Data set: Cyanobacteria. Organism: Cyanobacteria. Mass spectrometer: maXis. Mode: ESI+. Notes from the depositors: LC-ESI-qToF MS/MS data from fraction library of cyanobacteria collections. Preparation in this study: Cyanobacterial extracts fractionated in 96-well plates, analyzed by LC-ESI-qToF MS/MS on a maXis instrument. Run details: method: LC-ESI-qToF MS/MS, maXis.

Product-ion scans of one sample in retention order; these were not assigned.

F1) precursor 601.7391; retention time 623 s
582.5468 (1000)
523.2832 (868)
599.3717 (653)
282.2741 (570)
598.3809 (507)
301.7242 (424)
486.4444 (396)
599.3889 (382)
159.9647 (375)
332.3155 (375)
547.1280 (375)
381.3503 (368)
246.1039 (354)
294.9501 (354)
580.4106 (354)
599.4360 (354)
489.2220 (340)
599.5079 (340)
153.1284 (333)
598.9686 (333)
264.2658 (326)
340.1968 (326)
441.5298 (326)
277.9481 (320)
505.7583 (320)
598.8942 (320)
273.9617 (312)
285.2675 (312)
300.2866 (312)
346.2388 (312)
508.4708 (312)
184.1154 (305)
489.1658 (305)
559.8093 (305)
573.6078 (305)
362.9190 (299)

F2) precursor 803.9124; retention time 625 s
413.2661 (1000)
679.4028 (487)
414.2697 (337)
801.5891 (287)
497.3058 (237)
680.4023 (149)
302.1449 (116)
569.3275 (108)
415.2641 (107)
681.4193 (89)
511.2996 (75)
521.3069 (63)
410.4675 (61)
301.1418 (59)
760.4679 (52)
719.4246 (50)
359.7225 (49)
257.2400 (47)
333.1996 (46)
431.2665 (46)
301.1703 (46)
423.1611 (46)
518.3572 (46)
611.3868 (46)
676.4208 (46)
129.1011 (45)
785.4727 (45)
457.1906 (43)
494.5604 (43)
207.1356 (42)
262.9198 (41)
551.3027 (41)
670.1837 (41)

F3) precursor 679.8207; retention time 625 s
677.4954 (1000)
676.5265 (305)
676.3743 (238)
199.0514 (218)
632.4625 (181)
645.4783 (181)
83.9746 (178)
413.2784 (171)
650.4258 (171)
191.1032 (164)
307.2656 (164)
465.2716 (158)
552.3529 (158)
660.4933 (158)
124.0043 (154)
149.1167 (154)
353.1745 (154)
287.1221 (148)
298.2587 (148)
217.8262 (144)
678.3038 (144)
437.1876 (141)
454.2172 (141)
609.4695 (141)
642.4234 (141)
676.7573 (141)
244.8785 (138)
274.1394 (138)
397.2220 (138)
421.4592 (138)
500.3399 (138)
659.5578 (138)
446.1954 (134)
676.4335 (134)
183.0638 (131)
263.2361 (131)

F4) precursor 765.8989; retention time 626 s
497.3077 (1000)
313.2761 (821)
763.5198 (642)
763.5959 (528)
482.3755 (504)
587.4756 (488)
634.5295 (488)
605.4969 (480)
105.0714 (455)
235.2017 (447)
96.0873 (431)
327.2887 (431)
503.4062 (431)
205.1614 (415)
239.2349 (415)
331.2207 (415)
342.2660 (406)
761.5620 (398)
214.1503 (390)
500.3995 (390)
272.9612 (382)
413.2691 (382)
429.3018 (382)
630.5210 (382)
297.2646 (374)
125.0234 (366)
442.3703 (366)
498.3257 (366)
135.1134 (358)
219.9251 (358)
467.5320 (349)
226.9484 (341)
512.2990 (341)
633.4023 (341)
681.2891 (341)
184.0802 (333)

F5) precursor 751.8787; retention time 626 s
709.3779 (1000)
413.2660 (921)
711.3783 (576)
710.3821 (563)
414.2668 (321)
712.3737 (250)
241.1940 (248)
749.5704 (203)
495.2874 (197)
313.2672 (195)
589.4799 (174)
260.2027 (141)
713.3849 (139)
337.2727 (130)
498.3050 (130)
183.1069 (122)
720.5856 (122)
655.3243 (118)
185.1346 (114)
590.4918 (108)
314.2859 (104)
502.4207 (104)
437.1918 (101)
161.1327 (99)
175.1497 (99)
242.0067 (99)
325.2149 (99)
395.2376 (99)
707.3255 (99)
226.9534 (97)
605.4235 (97)
707.8231 (97)
259.2053 (95)
601.4788 (95)
409.2529 (93)
469.2115 (93)

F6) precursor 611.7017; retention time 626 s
608.4893 (1000)
609.4843 (893)
374.2295 (855)
596.4250 (738)
383.2672 (728)
609.4105 (680)
573.9706 (563)
535.3564 (544)
609.8342 (544)
235.2113 (534)
278.2537 (515)
418.3569 (515)
144.9344 (505)
280.2255 (505)
342.2129 (505)
356.2069 (495)
451.3415 (495)
582.6028 (485)
600.4116 (476)
159.1329 (466)
285.2173 (466)
446.8984 (466)
375.2242 (447)
488.8309 (447)
232.2028 (437)
262.2206 (437)
579.5283 (437)
608.2676 (437)
609.9311 (437)
364.2245 (427)
582.4156 (427)
595.3807 (427)
273.2412 (418)
330.2370 (418)
466.4965 (418)
273.3431 (408)

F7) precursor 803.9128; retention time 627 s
413.2651 (1000)
801.5881 (333)
414.2711 (249)
679.4025 (186)
301.1391 (111)
497.3091 (107)
343.1365 (93)
569.3243 (83)
800.6129 (81)
415.1430 (77)
498.3198 (72)
226.9520 (71)
383.1714 (71)
570.3328 (67)
680.4050 (66)
271.1696 (62)
155.0329 (59)
789.5122 (59)
350.2830 (57)
358.7011 (57)
720.4246 (56)
189.0077 (53)
365.2125 (52)
767.2006 (52)
209.1225 (51)
372.1393 (50)
429.1830 (49)
643.5345 (49)
413.1110 (47)
521.3107 (47)
185.0456 (46)
424.2587 (46)
628.3904 (46)
211.1474 (45)
457.2085 (45)
466.5625 (44)

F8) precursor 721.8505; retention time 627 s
718.5101 (1000)
719.4790 (967)
718.8210 (856)
685.4329 (756)
329.1675 (733)
164.9203 (611)
171.1206 (600)
630.3822 (589)
314.3099 (567)
172.1164 (556)
325.1258 (544)
362.9231 (522)
688.4139 (522)
265.9749 (489)
334.2157 (489)
674.6636 (489)
702.0076 (489)
295.1179 (478)
465.4098 (478)
189.1226 (467)
468.4282 (456)
557.4819 (456)
474.1952 (444)
632.3822 (444)
678.4211 (444)
688.4713 (444)
718.3879 (444)
264.2707 (433)
288.9090 (433)
353.3547 (433)
382.2955 (433)
546.5329 (433)
567.3965 (433)
677.2141 (433)
161.9567 (422)
508.2276 (422)

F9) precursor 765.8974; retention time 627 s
313.2686 (1000)
275.1985 (741)
226.9516 (669)
587.4622 (511)
763.5418 (504)
763.4910 (496)
500.3928 (482)
588.4620 (460)
512.2982 (424)
528.4269 (403)
649.7990 (396)
182.9053 (381)
263.1204 (381)
236.1002 (374)
761.8087 (374)
139.1448 (367)
375.2975 (360)
603.5362 (360)
409.2415 (353)
497.3102 (353)
605.4686 (345)
761.5177 (345)
251.1556 (338)
406.2962 (338)
444.4368 (338)
236.1518 (331)
311.2553 (331)
495.2841 (331)
123.0425 (324)
165.0864 (324)
233.1164 (316)
341.2770 (316)
374.3382 (316)
421.8235 (316)
761.7044 (316)
175.1106 (309)

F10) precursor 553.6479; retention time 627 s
142.9392 (1000)
551.6376 (813)
551.3624 (701)
550.6362 (537)
475.9300 (485)
511.2927 (485)
536.4781 (463)
284.8142 (440)
535.4618 (433)
512.2906 (403)
265.1642 (388)
535.3426 (388)
511.0351 (380)
551.5340 (380)
286.3105 (373)
144.9333 (366)
453.4423 (366)
186.1163 (351)
253.1367 (351)
284.9183 (351)
262.2496 (343)
226.9508 (328)
448.4056 (328)
451.3430 (328)
253.2814 (321)
283.2582 (313)
550.4727 (313)
435.2533 (306)
464.2257 (306)
519.4860 (306)
186.0837 (298)
275.1258 (298)
283.1276 (298)
460.4307 (298)
418.2430 (291)
492.5615 (291)

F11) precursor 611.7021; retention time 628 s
609.4649 (1000)
592.4037 (975)
546.4774 (695)
600.4217 (671)
472.4984 (659)
486.3442 (659)
608.8766 (659)
173.1571 (646)
408.9593 (622)
142.9424 (610)
151.1040 (610)
608.9415 (610)
609.5658 (610)
278.8716 (598)
547.3103 (598)
397.9252 (585)
311.2555 (573)
162.9052 (561)
169.0033 (561)
391.2295 (561)
310.2733 (549)
313.2703 (549)
577.8580 (549)
594.4152 (549)
604.7004 (549)
282.3180 (537)
297.8178 (537)
301.2168 (537)
383.2689 (537)
579.4327 (537)
608.4272 (537)
180.9221 (524)
262.2497 (524)
298.2747 (524)
381.2187 (524)
609.2861 (524)

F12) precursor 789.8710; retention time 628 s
313.2691 (1000)
497.3058 (832)
786.6254 (464)
654.4946 (440)
315.1902 (428)
535.3087 (404)
314.2713 (398)
787.4952 (398)
768.5872 (392)
786.0881 (386)
787.5674 (368)
494.5694 (349)
211.1562 (337)
629.5687 (337)
228.9518 (325)
158.9598 (319)
533.4368 (313)
701.5648 (313)
406.2323 (307)
243.0763 (295)
495.5677 (295)
145.0987 (289)
723.5280 (289)
156.9292 (283)
177.1387 (283)
704.3138 (283)
226.9556 (277)
650.5705 (277)
456.2179 (271)
523.3438 (271)
786.5309 (271)
137.1359 (265)
261.2582 (265)
345.2033 (265)
653.4498 (265)
656.4865 (265)

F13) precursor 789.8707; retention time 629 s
497.3075 (1000)
787.5608 (771)
313.2745 (641)
498.3067 (587)
654.5023 (473)
535.3035 (457)
786.5596 (380)
786.5115 (337)
656.4915 (310)
444.3950 (304)
141.1306 (293)
200.0580 (293)
315.1877 (288)
494.5627 (288)
536.0382 (277)
650.9207 (272)
201.1233 (261)
314.2794 (261)
315.2209 (261)
495.2886 (261)
785.5091 (261)
652.9834 (255)
526.1973 (250)
153.1582 (244)
767.5095 (244)
787.6820 (244)
418.2797 (239)
469.3720 (239)
707.4542 (239)
721.4580 (239)
726.5283 (239)
105.0655 (234)
156.1325 (234)
242.0629 (234)
401.2265 (234)
719.4391 (234)

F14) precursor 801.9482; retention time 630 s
413.2663 (1000)
414.2699 (205)
301.1390 (132)
799.4918 (105)
799.5721 (88)
569.3312 (85)
415.2660 (76)
679.4072 (63)
788.5167 (62)
226.9514 (56)
524.4368 (55)
474.8542 (54)
636.4571 (51)
275.2349 (49)
326.1816 (49)
713.4207 (49)
199.1275 (48)
345.0185 (48)
589.4963 (48)
686.4368 (48)
128.0431 (47)
634.3956 (47)
184.0725 (46)
251.1652 (46)
263.2367 (46)
413.3242 (46)
415.1520 (46)
447.3025 (46)
475.3205 (46)
799.0620 (46)
143.0137 (45)
257.1001 (45)
410.7849 (45)
526.4437 (45)
652.2463 (45)
698.4905 (45)

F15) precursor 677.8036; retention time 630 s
164.9162 (1000)
675.4650 (974)
675.5358 (772)
156.0728 (734)
309.2821 (671)
337.1944 (671)
585.3632 (671)
647.8579 (658)
249.2169 (645)
184.8887 (633)
502.2344 (620)
171.0634 (608)
271.2779 (608)
331.1634 (608)
240.0332 (595)
568.4874 (582)
642.9393 (582)
370.2264 (570)
269.0734 (557)
664.5973 (557)
189.0926 (544)
349.1891 (544)
567.9656 (544)
633.3936 (544)
374.3345 (532)
495.2514 (532)
674.5262 (532)
675.2894 (532)
114.0848 (519)
133.0837 (519)
199.1079 (519)
243.1228 (519)
522.3473 (519)
587.2519 (519)
596.5273 (519)
462.2259 (506)

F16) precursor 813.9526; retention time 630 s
810.5756 (1000)
809.5652 (424)
811.5829 (408)
413.2581 (393)
811.6621 (352)
751.5749 (342)
497.3082 (337)
421.2340 (291)
216.1061 (281)
811.4728 (276)
253.1368 (270)
445.3813 (265)
533.2672 (260)
361.1021 (255)
501.2494 (250)
772.9435 (245)
569.5174 (240)
184.0725 (235)
406.2162 (235)
547.3335 (235)
165.1248 (230)
663.4282 (230)
356.1544 (225)
480.5166 (225)
523.3256 (225)
792.4440 (219)
310.3013 (214)
455.2705 (214)
725.7347 (214)
230.0339 (209)
320.2397 (209)
368.8762 (209)
525.3076 (209)
666.4299 (209)
553.3740 (204)
678.4277 (204)

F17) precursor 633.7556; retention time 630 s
226.9513 (1000)
362.9248 (758)
631.5109 (637)
430.9106 (566)
567.4616 (555)
630.4783 (528)
210.9249 (500)
325.2360 (434)
394.2383 (352)
631.4088 (346)
545.2964 (330)
631.4556 (308)
289.9111 (302)
537.3613 (280)
423.2307 (275)
164.9205 (264)
309.1631 (264)
569.3132 (253)
303.1607 (247)
378.2601 (247)
612.5612 (247)
618.4293 (247)
631.9766 (247)
386.3095 (242)
560.3893 (242)
145.0939 (236)
420.2150 (236)
396.2281 (231)
631.3370 (231)
239.1861 (225)
479.2133 (225)
547.3987 (220)
601.5679 (220)
143.0851 (214)
158.9580 (214)
239.0907 (214)

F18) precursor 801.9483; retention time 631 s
413.2659 (1000)
414.2707 (328)
301.1424 (182)
798.5658 (85)
410.4663 (73)
569.3475 (67)
798.5016 (64)
386.1654 (57)
466.5504 (56)
232.9042 (55)
348.1826 (54)
383.1643 (53)
171.0090 (50)
422.2495 (50)
445.3079 (50)
604.4175 (50)
799.6759 (49)
103.0379 (48)
167.0278 (48)
494.5689 (48)
523.3400 (48)
630.4783 (48)
411.2050 (47)
304.3333 (46)
734.4836 (46)
158.9664 (45)
376.2895 (45)
739.5579 (45)
761.5153 (45)
300.9789 (44)
331.2183 (43)
414.8040 (43)
454.2939 (43)
527.4129 (43)
563.4515 (43)
595.4846 (42)

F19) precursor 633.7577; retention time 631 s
498.8962 (1000)
430.9124 (839)
226.9520 (777)
362.9271 (631)
631.4543 (592)
631.5385 (454)
600.5834 (446)
131.0510 (415)
548.8344 (408)
213.0982 (392)
91.9035 (385)
313.2144 (385)
593.4606 (385)
631.3380 (385)
335.2721 (369)
397.2282 (369)
376.2548 (361)
494.1210 (361)
566.3553 (354)
566.6489 (346)
324.3017 (339)
630.4473 (339)
199.0941 (331)
252.8935 (331)
407.2441 (331)
539.4767 (331)
588.3238 (331)
164.9209 (323)
382.1950 (323)
546.4642 (323)
151.1140 (315)
324.2766 (315)
384.2674 (315)
566.4642 (315)
615.5092 (315)
618.5292 (315)

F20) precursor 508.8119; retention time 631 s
142.9379 (1000)
306.8915 (622)
494.5457 (600)
413.2703 (534)
491.4369 (504)
133.0839 (422)
133.1000 (385)
287.1602 (378)
242.2924 (356)
495.2407 (356)
437.3307 (341)
442.1585 (326)
226.9482 (311)
283.1683 (311)
130.0461 (304)
231.1916 (304)
273.1364 (296)
479.3752 (296)
505.4376 (296)
211.0639 (289)
219.0680 (289)
271.3110 (289)
129.0563 (282)
381.8139 (282)
415.7894 (282)
463.3567 (282)
156.9793 (274)
229.0695 (274)
490.4742 (274)
313.2812 (267)
394.4008 (267)
506.5632 (267)

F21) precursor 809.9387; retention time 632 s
807.6865 (1000)
498.4162 (922)
739.6932 (825)
497.4140 (806)
805.6616 (670)
571.4515 (631)
807.7422 (631)
147.0724 (602)
670.1027 (563)
533.3812 (544)
225.1608 (514)
349.2839 (514)
680.5428 (505)
185.1707 (486)
553.4328 (486)
807.5755 (486)
243.1733 (466)
301.1584 (466)
511.3844 (466)
578.5761 (466)
535.3941 (456)
316.3225 (446)
673.6052 (446)
72.9884 (437)
676.5627 (437)
796.5466 (437)
497.4577 (427)
554.4663 (427)
723.6567 (427)
240.2866 (417)
555.4524 (417)
134.1212 (408)
190.1239 (408)
243.0865 (408)
439.3083 (408)
575.5118 (408)

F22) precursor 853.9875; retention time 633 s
413.3519 (1000)
851.7775 (913)
291.2570 (601)
226.9935 (544)
851.7309 (507)
791.6942 (457)
688.5467 (449)
850.9018 (428)
271.2654 (420)
629.5919 (420)
539.4493 (384)
850.7915 (384)
527.6222 (348)
182.1394 (341)
246.1835 (341)
333.2708 (341)
787.6692 (333)
144.0926 (326)
469.0685 (326)
497.4022 (326)
851.6780 (326)
231.1424 (319)
436.9606 (319)
189.1702 (312)
611.5966 (312)
838.6454 (312)
415.3599 (304)
599.3959 (304)
179.1811 (297)
293.2704 (297)
334.1397 (297)
648.9655 (297)
788.8817 (297)
852.3304 (297)
232.9613 (290)
839.6640 (290)

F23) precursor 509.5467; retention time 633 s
507.4262 (1000)
413.3510 (816)
142.9670 (424)
507.9122 (419)
413.4067 (244)
188.1422 (230)
356.6637 (230)
392.3777 (230)
453.9132 (226)
465.4619 (221)
301.2132 (217)
329.3258 (212)
425.3842 (212)
306.9583 (207)
425.2200 (207)
442.3871 (207)
506.5753 (203)
414.6661 (198)
506.6653 (198)
507.6768 (198)
185.2246 (194)
453.8800 (194)
226.9977 (189)
334.2119 (189)
465.5489 (184)
492.5292 (184)

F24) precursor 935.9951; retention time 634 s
659.5003 (1000)
773.6546 (599)
164.9538 (494)
933.7646 (494)
313.3383 (477)
494.6674 (477)
413.3458 (465)
226.9994 (419)
932.7371 (384)
679.4673 (366)
659.5507 (355)
660.4866 (343)
680.4822 (343)
304.3240 (326)
661.5059 (297)
932.8945 (297)
355.3383 (291)
417.3287 (285)
643.6575 (285)
159.0930 (279)
611.5389 (279)
774.6893 (279)
853.8113 (279)
535.2184 (273)
322.3462 (268)
345.0786 (268)
739.6913 (268)
255.0512 (262)
142.9640 (256)
607.4022 (256)
773.4848 (256)
141.0958 (250)
272.2689 (250)
654.5887 (250)
793.6891 (250)
807.5053 (250)

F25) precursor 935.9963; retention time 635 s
659.3629 (1000)
679.3336 (437)
660.3688 (375)
773.5237 (335)
680.3307 (256)
239.2354 (193)
551.4274 (181)
547.4346 (162)
774.5233 (152)
365.0984 (134)
466.5294 (134)
226.9498 (112)
590.5043 (109)
775.5339 (109)
413.2715 (99)
494.5681 (93)
736.5417 (93)
405.1386 (88)
933.7230 (88)
828.5216 (86)
518.2952 (83)
567.8947 (82)
668.5327 (78)
932.5484 (78)
504.8466 (76)
896.3708 (76)
661.3653 (75)
247.0949 (72)
589.4771 (72)
933.6193 (72)
936.0012 (72)
291.2849 (70)
366.0993 (70)
931.6190 (70)
176.1576 (69)
304.2184 (69)

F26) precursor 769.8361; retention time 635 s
767.5510 (1000)
766.5461 (901)
765.5449 (585)
519.2913 (574)
491.2628 (522)
226.9508 (500)
313.2715 (375)
492.2657 (272)
507.4053 (261)
767.6555 (243)
375.2013 (235)
765.6650 (228)
195.0016 (213)
587.4723 (202)
576.3284 (199)
607.4523 (188)
699.3534 (188)
215.0953 (184)
177.1335 (180)
327.2139 (180)
108.0789 (176)
199.0995 (176)
293.2035 (176)
396.2242 (176)
767.4160 (176)
131.1078 (169)
199.1501 (169)
553.4210 (169)
559.7867 (169)
163.1390 (166)
164.1674 (166)
335.2862 (166)
566.8898 (158)
589.3853 (158)
738.5761 (158)
137.1312 (154)

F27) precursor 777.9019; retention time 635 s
775.5379 (1000)
521.3063 (875)
497.3008 (803)
523.3194 (704)
498.3081 (566)
775.5992 (540)
706.4506 (474)
494.5689 (375)
758.8956 (375)
773.5894 (375)
250.1256 (368)
386.2353 (362)
405.3425 (355)
747.8958 (349)
729.4462 (342)
447.2942 (329)
505.5891 (322)
534.2404 (322)
775.6496 (322)
340.2855 (309)
559.0619 (309)
757.4875 (309)
200.9541 (303)
221.0100 (303)
318.9875 (303)
468.2433 (303)
173.0966 (296)
416.3449 (296)
425.1816 (289)
474.7720 (289)
313.2701 (283)
320.2504 (283)
369.3541 (283)
424.5131 (283)
707.5230 (283)
775.3465 (283)

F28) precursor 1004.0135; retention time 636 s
935.5713 (1000)
936.5759 (746)
937.5733 (209)
609.4680 (114)
1001.6906 (111)
1000.7032 (104)
957.5752 (99)
917.6375 (92)
999.6907 (92)
471.2927 (90)
669.4982 (90)
169.0706 (88)
404.9182 (88)
958.5126 (86)
413.3073 (85)
515.4038 (85)
933.3721 (85)
645.4065 (83)
325.2876 (81)
655.4982 (80)
164.9153 (78)
774.5936 (78)
935.6824 (78)
938.5767 (78)
453.3538 (76)
583.2281 (76)
542.9900 (74)
984.5489 (74)
833.6045 (73)
936.7004 (73)
538.4739 (71)
610.4944 (71)
1001.4978 (71)
405.1745 (69)
573.4852 (69)
935.7728 (69)

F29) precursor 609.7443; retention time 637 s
607.4693 (1000)
526.3027 (586)
592.4147 (552)
495.1541 (526)
444.8695 (483)
607.3314 (483)
505.3478 (474)
142.9368 (457)
214.1538 (457)
552.2423 (457)
506.5070 (440)
409.1011 (414)
498.3005 (405)
569.3896 (405)
309.2404 (397)
339.2888 (397)
186.1165 (379)
276.2660 (379)
148.0039 (371)
562.2402 (371)
596.1439 (371)
210.9251 (353)
405.8637 (353)
408.4092 (353)
421.2276 (353)
607.3788 (353)
530.4604 (345)
548.9692 (345)
76.9336 (336)
578.2794 (336)
606.6940 (336)

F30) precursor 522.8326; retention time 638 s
142.9671 (1000)
520.6852 (530)
320.9407 (445)
289.2061 (436)
520.4340 (427)
184.9277 (419)
414.3550 (419)
139.9190 (385)
252.9427 (385)
161.1684 (368)
216.9653 (368)
475.4304 (368)
504.4421 (368)
413.3651 (359)
520.6292 (359)
279.3452 (342)
515.9356 (342)
518.3885 (342)
338.0692 (333)
385.0573 (333)
404.9942 (333)
299.3207 (325)
396.9487 (325)
496.4023 (325)
252.3037 (308)
495.3387 (308)
99.0642 (299)
519.6897 (299)
